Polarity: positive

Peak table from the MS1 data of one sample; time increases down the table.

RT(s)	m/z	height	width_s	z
911	469.451	6.4e1	6	-
911	539.523	5.1e1	5	-
911	621.618	4.3e1	6	-
911	638.661	3.5e1	3	-
911	223.990	9.1e1	13	-
911	445.330	8.5e1	3	-
911	473.373	6.8e1	11	-
911	601.520	6.3e1	2	-
911	578.566	6.2e1	5	-
911	455.425	5.8e1	6	-
911	308.293	3.9e1	2	-
911	582.495	3.9e1	4	-
911	567.579	3.4e1	4	-
911	141.925	3.1e1	22	-
912	703.556	5.5e1	5	-
912	632.611	5.2e1	4	-
912	565.549	5.0e1	4	-
912	457.351	4.8e1	7	-
912	586.450	4.5e1	5	-
912	674.537	3.7e1	6	-
912	486.404	3.6e1	4	-
912	503.436	9.9e1	8	-
912	573.492	9.4e1	8	-
912	423.354	8.6e1	7	-
912	592.582	8.1e1	5	-
912	497.475	7.4e1	4	-
912	464.411	6.7e1	3	-
912	613.530	5.2e1	4	-
912	494.813	5.2e1	3	-
912	510.402	4.1e1	5	-
912	690.666	3.4e1	5	-
913	140.998	1.3e2	67	-
913	491.431	1.0e2	21	-
913	549.513	9.7e1	21	-
913	620.607	7.6e1	10	-
913	616.482	6.5e1	11	-
913	622.631	6.3e1	7	-
913	453.788	6.0e1	18	-
913	575.527	5.9e1	4	-
913	409.353	5.3e1	10	-
913	351.275	5.2e1	3	-
913	380.326	5.1e1	5	-
913	714.601	4.5e1	5	-
913	652.674	3.0e1	4	-
913	509.479	1.1e2	18	-
913	438.388	9.9e1	22	-
913	602.546	6.7e1	9	-
913	760.584	5.1e1	9	-
913	174.964	4.7e1	13	-
913	623.532	3.8e1	4	-
914	141.986	1.6e2	49	-
914	536.513	1.1e2	8	-
914	478.433	1.0e2	16	-
914	421.354	8.6e1	3	-
914	401.289	7.4e1	22	-
914	577.537	6.5e1	13	-
914	596.608	5.8e1	8	-
914	156.995	5.3e1	23	-
914	630.599	5.2e1	5	-
914	111.280	4.9e1	30	-
914	313.246	4.2e1	7	-
914	660.633	4.1e1	4	-
914	339.268	3.5e1	4	-
914	393.322	3.4e1	4	-
914	496.468	1.4e2	3	-
914	451.396	7.8e1	16	-
914	555.458	6.7e1	5	-
914	684.606	5.2e1	5	-
914	627.538	4.9e1	6	-
914	273.171	3.7e1	12	-
914	654.601	3.2e1	3	-
915	562.526	9.3e1	18	-
915	585.500	8.2e1	19	-
915	100.013	7.9e1	36	-
915	561.512	7.3e1	9	-
915	567.483	5.2e1	4	-
915	431.338	4.4e1	8	-
915	114.018	4.4e1	12	-
915	354.295	3.5e1	7	-
915	530.460	9.8e1	4	-
915	574.521	8.6e1	13	-
915	484.491	6.7e1	3	1
915	366.320	6.7e1	11	-
915	587.517	6.3e1	6	-
915	357.259	5.4e1	7	-
915	644.611	4.4e1	4	-
915	377.314	4.1e1	5	-
915	429.318	3.8e1	6	-
915	730.582	3.5e1	6	-
915	381.207	3.5e1	10	-
916	584.491	8.9e1	11	-
916	436.375	5.7e1	5	-
916	428.420	3.1e1	9	-
916	614.498	1.3e2	19	-
916	571.481	1.0e2	7	-
916	491.438	1.0e2	3	-
916	515.426	8.7e1	20	-
916	563.532	8.6e1	8	-
916	478.439	8.5e1	7	-
916	575.516	8.3e1	6	-
